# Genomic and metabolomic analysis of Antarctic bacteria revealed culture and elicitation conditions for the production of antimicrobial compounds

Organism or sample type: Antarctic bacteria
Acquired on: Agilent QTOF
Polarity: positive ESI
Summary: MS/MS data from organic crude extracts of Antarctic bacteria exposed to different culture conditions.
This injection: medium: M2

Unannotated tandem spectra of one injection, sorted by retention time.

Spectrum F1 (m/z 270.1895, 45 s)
strong (>30%): 108.0723 107.0568 86.0905 85.0433 81.0561 78.0386 70.0632 69.0336 56.9434 55.9335

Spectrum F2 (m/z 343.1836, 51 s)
strong (>30%): 130.0637
medium (5-30%): 215.0673 142.0628 131.0634 109.0741 103.0519 98.0567 70.0631 55.0195 53.0402

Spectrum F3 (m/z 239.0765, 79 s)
strong (>30%): 153.0491 108.0494 102.0557 101.0429 79.0556 72.9394 70.9589 68.9826 53.0422 52.0328

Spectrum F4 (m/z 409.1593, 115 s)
strong (>30%): 232.0580 156.0844 116.0444 68.9775
medium (5-30%): 155.0675 68.0466 55.0514

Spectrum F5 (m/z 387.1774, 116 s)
strong (>30%): 105.0568 79.0450 77.0297
medium (5-30%): 106.0604 103.0405 91.0410 51.0165
weak (<5%): 354.0997 93.0587 78.0308

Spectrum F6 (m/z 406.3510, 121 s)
strong (>30%): 70.0568 57.0624
medium (5-30%): 88.0681 86.0850 84.0704 72.0706 71.0620 69.0274 68.0434 55.0460

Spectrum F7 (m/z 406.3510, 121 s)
strong (>30%): 70.0565 57.0631
medium (5-30%): 195.2314 88.0623 85.0462 74.0500 72.0774 59.0624 58.0580 55.0468

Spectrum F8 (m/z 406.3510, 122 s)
strong (>30%): 70.0579 57.0635
medium (5-30%): 88.0640 84.0675 81.0632 71.0767 71.0584 58.0574 56.0443 53.0323

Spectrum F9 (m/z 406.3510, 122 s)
strong (>30%): 70.0582 57.0645
medium (5-30%): 93.0584 89.0523 88.0648 86.0859 82.0547 59.0641 58.0627 55.0496

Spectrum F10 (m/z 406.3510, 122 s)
strong (>30%): 70.0572 57.0624
medium (5-30%): 102.0795 88.0638 72.0707 68.0424 58.0560 56.0412 55.0479
weak (<5%): 180.0465

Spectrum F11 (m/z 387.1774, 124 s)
strong (>30%): 105.0856 79.0662 77.0502
medium (5-30%): 106.0891 104.0749 103.0702 53.0455
weak (<5%): 143.0911 91.0688 78.0512

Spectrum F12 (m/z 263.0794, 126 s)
strong (>30%): 89.0550 77.0518 51.0314
medium (5-30%): 205.1149 164.0827 152.0882 151.0798 104.0683 75.0340 50.0223

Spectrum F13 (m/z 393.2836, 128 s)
strong (>30%): 57.0693
medium (5-30%): 125.0707 58.0722
weak (<5%): 195.1065 184.0649 145.9767 127.0346 116.0551 115.0511 91.0514

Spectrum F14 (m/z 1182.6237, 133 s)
strong (>30%): 1119.6200 1118.6213
medium (5-30%): 1121.6130 1120.6195 1006.5417 1005.5330 935.5234 706.3625 589.3456
weak (<5%): 536.2506

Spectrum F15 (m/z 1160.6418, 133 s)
strong (>30%): 284.2756 256.2769 213.1248 86.1130
medium (5-30%): 312.2109 284.2130 266.1988 235.1177 173.1575 56.0603

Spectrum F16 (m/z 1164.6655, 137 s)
strong (>30%): 1164.6564 1052.5729 1051.5784
medium (5-30%): 1104.6010 1053.5898 1033.5713 923.4564 752.3994 582.2957 552.2650

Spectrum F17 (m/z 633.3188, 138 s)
strong (>30%): 177.0465 142.9385 115.0837
medium (5-30%): 529.3675 325.2387 239.0919 193.0414 151.0375 131.0061 125.9291

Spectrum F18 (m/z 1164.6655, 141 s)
strong (>30%): 1164.6584 1051.5781
medium (5-30%): 1146.6432 1053.5691 1052.5779 1036.5352 1033.5616 918.5380 669.3549 589.3550

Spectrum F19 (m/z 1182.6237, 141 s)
strong (>30%): 1119.6240 1118.6199 589.3490
medium (5-30%): 1120.6246 1100.6345 1006.5751 1006.5385 1005.5383 649.3245 590.3519

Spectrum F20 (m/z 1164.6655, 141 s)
strong (>30%): 1164.6615 1051.5713
medium (5-30%): 1147.6434 1053.6133 1053.5814 1052.5835 1036.5397 752.4083 266.1417 231.0270

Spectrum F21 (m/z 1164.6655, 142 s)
strong (>30%): 1164.6577 1051.5698
medium (5-30%): 1053.5764 1052.5758 1033.5441 918.5264 654.3784 589.3463 196.1301 72.0782

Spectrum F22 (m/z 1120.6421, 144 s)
strong (>30%): 1120.6348 1008.5490 1007.5504
medium (5-30%): 1022.5651 1021.5565 1009.5452 874.5174 761.4132 607.3333 595.3059

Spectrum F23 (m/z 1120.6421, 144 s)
strong (>30%): 1120.6371 1008.5479 1007.5430
medium (5-30%): 1009.5946 1003.5394 989.5450 674.3959 651.3558 538.2795 86.0937

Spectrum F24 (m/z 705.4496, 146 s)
strong (>30%): 205.0805 62.9817
medium (5-30%): 206.0829 104.9927
weak (<5%): 215.0985 207.0785 164.0578 137.0527 121.1047 71.0841

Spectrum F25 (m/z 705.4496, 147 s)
strong (>30%): 205.0797 62.9810
medium (5-30%): 206.0791 104.9906
weak (<5%): 461.8873 216.1076 215.0981 85.1009 69.0679 55.0523

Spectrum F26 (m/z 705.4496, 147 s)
strong (>30%): 205.0801 62.9813
medium (5-30%): 104.9913
weak (<5%): 256.0780 216.0974 215.0931 206.0876 67.0540 59.0123 56.0572

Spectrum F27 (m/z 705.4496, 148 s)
strong (>30%): 205.0782 62.9813
medium (5-30%): 206.0827 104.9924
weak (<5%): 189.0268 174.1245 110.0578 106.0676 57.0671 55.0520

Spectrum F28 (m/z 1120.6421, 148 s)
strong (>30%): 1120.6411 1008.5612 1007.5524
medium (5-30%): 1009.5698 989.5441 680.3905 623.3214 566.3126 562.3244 561.3239

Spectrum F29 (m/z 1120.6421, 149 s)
strong (>30%): 1120.6393 1008.5526 1007.5525
medium (5-30%): 1009.5496 920.5208 761.4324 623.3478 623.3231 566.3080 561.3173

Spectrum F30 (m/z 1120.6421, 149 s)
strong (>30%): 1120.6373 1008.5601 1007.5517
medium (5-30%): 1009.5593 989.5406 920.5305 907.4638 874.5198 561.3188 441.2212

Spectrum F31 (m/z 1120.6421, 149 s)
strong (>30%): 1120.6382 1008.5596 1007.5577
medium (5-30%): 1009.5531 989.5319 738.4164 679.3904 653.3653 566.3057 561.3133

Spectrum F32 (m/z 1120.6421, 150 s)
strong (>30%): 1120.6355 1007.5579
medium (5-30%): 1008.5611 990.5453 736.4123 679.3902 674.3909 561.3195 549.3038 461.2206

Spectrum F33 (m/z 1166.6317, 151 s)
strong (>30%): 1166.6277 1053.5399
medium (5-30%): 1055.5565 1054.5397 1039.4951 1035.5243 920.4886 736.4055 679.3757 566.3065

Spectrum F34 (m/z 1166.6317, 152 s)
strong (>30%): 1166.6271 1053.5385
medium (5-30%): 1150.6123 1055.5559 1054.5486 1035.5208 926.4119 925.4190 920.5029 736.4144

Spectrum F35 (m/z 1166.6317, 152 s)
strong (>30%): 1166.6287 1054.5464 1053.5394
medium (5-30%): 1055.6036 1055.5447 1035.5223 925.4126 883.4020 754.3541 697.3525

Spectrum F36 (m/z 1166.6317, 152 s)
strong (>30%): 1166.6273 1054.5483 1053.5444
medium (5-30%): 1149.5905 1056.5490 1055.5529 1038.4969 1035.5261 589.3522 558.2438

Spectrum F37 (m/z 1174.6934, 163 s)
strong (>30%): 1174.6891 1062.5984 1061.6013
medium (5-30%): 1156.6747 1021.5455 736.4122 679.3754 653.3701 566.3063 566.2665

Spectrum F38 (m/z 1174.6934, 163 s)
strong (>30%): 1174.6902 1062.5947 1061.5962
medium (5-30%): 1156.6768 1144.6643 1063.6438 1063.6007 929.5618 736.4132 679.3923

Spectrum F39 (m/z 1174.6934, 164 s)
strong (>30%): 1174.6848 1062.5913 1061.5966
medium (5-30%): 1063.5859 1044.5870 974.5583 865.4802 774.4264 679.3860 567.2760

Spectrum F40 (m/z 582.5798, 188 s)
strong (>30%): 88.0908 71.0974 70.0765 57.0793
medium (5-30%): 106.1036 102.1095 85.1152 69.0805 58.0828 55.0638

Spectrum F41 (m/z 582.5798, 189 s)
strong (>30%): 88.0916 70.0783 57.0804
medium (5-30%): 311.3480 102.1077 83.0998 81.0837 71.0984 69.0819 55.0638
